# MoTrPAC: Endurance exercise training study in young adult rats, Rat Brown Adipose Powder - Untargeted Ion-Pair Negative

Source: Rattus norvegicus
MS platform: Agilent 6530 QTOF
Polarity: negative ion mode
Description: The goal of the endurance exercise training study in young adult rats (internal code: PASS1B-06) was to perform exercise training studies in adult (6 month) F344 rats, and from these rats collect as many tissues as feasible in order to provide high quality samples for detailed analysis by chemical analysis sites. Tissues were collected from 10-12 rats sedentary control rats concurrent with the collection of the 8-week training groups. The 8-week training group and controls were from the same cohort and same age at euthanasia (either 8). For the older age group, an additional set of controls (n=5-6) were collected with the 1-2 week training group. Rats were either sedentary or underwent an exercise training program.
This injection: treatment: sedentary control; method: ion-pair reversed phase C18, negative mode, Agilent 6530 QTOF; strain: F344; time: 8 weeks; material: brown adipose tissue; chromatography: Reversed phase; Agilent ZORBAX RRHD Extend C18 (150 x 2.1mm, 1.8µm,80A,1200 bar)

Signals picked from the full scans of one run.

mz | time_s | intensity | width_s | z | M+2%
982.991 | 476 | 1.1e4 | 13 | - | -
577.961 | 476 | 3.6e3 | 8 | - | -
511.991 | 476 | 3.0e3 | 7 | - | -
216.988 | 480 | 9.9e3 | 5 | - | -
672.033 | 480 | 6.3e3 | 5 | 1 | -
1034.061 | 480 | 4.3e3 | 4 | - | -
59.011 | 480 | 3.6e3 | 5 | - | -
1056.043 | 480 | 3.3e3 | 4 | - | -
222.937 | 480 | 3.1e3 | 5 | - | -
96.963 | 480 | 2.8e3 | 5 | - | -
446.935 | 481 | 8.1e3 | 5 | - | -
368.996 | 481 | 7.7e3 | 5 | - | -
434.041 | 481 | 7.2e3 | 5 | 1 | -
717.017 | 481 | 7.1e3 | 5 | - | -
1102.031 | 481 | 6.2e3 | 5 | 1 | -
1043.059 | 481 | 6.1e3 | 5 | 1 | -
525.952 | 481 | 3.9e3 | 7 | - | -
447.950 | 481 | 3.7e3 | 5 | - | -
517.000 | 481 | 3.5e3 | 7 | - | -
1065.044 | 481 | 3.4e3 | 5 | - | -
1049.071 | 481 | 2.8e3 | 5 | 1 | -
130.936 | 481 | 2.6e3 | 5 | - | -
519.017 | 481 | 2.6e3 | 5 | - | -
782.063 | 481 | 2.3e3 | 5 | - | -
797.074 | 481 | 2.3e3 | 5 | - | -
410.007 | 482 | 1.1e4 | 5 | 1 | -
1117.040 | 482 | 1.1e4 | 5 | 1 | 24
461.944 | 482 | 7.9e3 | 5 | - | -
817.000 | 482 | 7.3e3 | 5 | 1 | -
459.988 | 482 | 5.8e3 | 6 | 1 | -
78.954 | 482 | 4.9e3 | 5 | - | -
444.981 | 482 | 4.6e3 | 5 | - | -
370.043 | 482 | 4.6e3 | 5 | - | -
733.068 | 482 | 3.8e3 | 6 | 1 | -
832.988 | 482 | 3.7e3 | 12 | - | -
1065.577 | 482 | 2.9e3 | 4 | 1 | -
769.020 | 482 | 2.9e3 | 4 | - | -
902.555 | 482 | 2.8e3 | 4 | - | -
1084.070 | 482 | 2.7e3 | 4 | 2 | -
754.009 | 482 | 2.7e3 | 5 | - | -
1073.587 | 482 | 2.7e3 | 5 | - | -
1126.037 | 482 | 2.7e3 | 4 | 1 | -
306.055 | 482 | 2.6e3 | 4 | - | -
763.006 | 482 | 2.5e3 | 4 | 1 | -
1080.582 | 482 | 2.5e3 | 4 | - | -
910.058 | 482 | 2.4e3 | 4 | 2 | -
236.956 | 482 | 2.4e3 | 5 | - | -
832.010 | 483 | 9.5e3 | 8 | - | -
825.992 | 483 | 4.7e3 | 4 | 1 | -
234.960 | 483 | 4.4e3 | 5 | - | -
468.978 | 483 | 3.3e3 | 5 | - | -
1092.074 | 483 | 2.8e3 | 4 | - | -
433.033 | 483 | 2.7e3 | 4 | - | -
532.007 | 486 | 4.1e3 | 11 | 1 | -
214.181 | 488 | 5.5e3 | 24 | 1 | -
463.009 | 488 | 3.8e3 | 25 | - | -
237.951 | 488 | 3.3e3 | 12 | - | -
225.927 | 494 | 6.3e3 | 23 | - | -
141.017 | 494 | 4.8e3 | 25 | - | -
243.900 | 494 | 3.9e3 | 24 | - | -
301.981 | 494 | 3.4e3 | 25 | - | -
299.006 | 495 | 5.8e3 | 25 | 1 | -
381.009 | 495 | 4.3e3 | 24 | - | -
306.050 | 495 | 3.2e3 | 7 | - | -
134.047 | 499 | 4.9e3 | 6 | - | -
383.984 | 499 | 3.3e3 | 25 | - | -
356.104 | 500 | 3.5e3 | 6 | - | -
296.082 | 500 | 2.6e3 | 5 | - | -
116.929 | 501 | 3.0e3 | 29 | - | -
434.072 | 502 | 1.0e4 | 6 | 1 | -
354.134 | 503 | 6.1e3 | 5 | 1 | -
143.992 | 503 | 4.3e3 | 25 | - | -
222.952 | 504 | 3.8e3 | 25 | - | -
358.198 | 504 | 2.9e3 | 11 | - | -
401.899 | 504 | 2.4e3 | 19 | - | -
305.022 | 505 | 2.4e3 | 11 | - | -
335.066 | 507 | 8.6e3 | 4 | 1 | -
219.978 | 507 | 7.0e3 | 25 | - | -
1037.932 | 507 | 4.7e3 | 4 | - | -
955.971 | 507 | 3.7e3 | 3 | - | -
1062.022 | 507 | 2.4e3 | 3 | - | -
161.914 | 508 | 4.4e3 | 25 | - | -
59.015 | 508 | 4.0e3 | 26 | - | -
321.050 | 508 | 3.2e3 | 5 | - | -
600.989 | 509 | 3.3e3 | 3 | - | -
709.118 | 510 | 7.2e3 | 12 | 1 | -
682.127 | 510 | 3.6e3 | 4 | - | -
668.112 | 510 | 2.7e3 | 4 | - | -
1170.126 | 510 | 2.5e3 | 12 | - | -
1027.176 | 510 | 2.3e3 | 5 | - | -
794.060 | 511 | 1.1e4 | 10 | - | -
504.045 | 511 | 1.1e4 | 9 | 1 | -
1062.667 | 511 | 7.7e3 | 7 | 1 | -
791.088 | 511 | 7.6e3 | 9 | 1 | -
509.995 | 511 | 5.8e3 | 15 | - | -
461.997 | 511 | 5.6e3 | 9 | 1 | 42
707.136 | 511 | 5.2e3 | 6 | - | -
816.043 | 511 | 4.1e3 | 11 | 1 | -
518.069 | 511 | 3.7e3 | 8 | - | -
464.974 | 511 | 3.4e3 | 11 | - | -
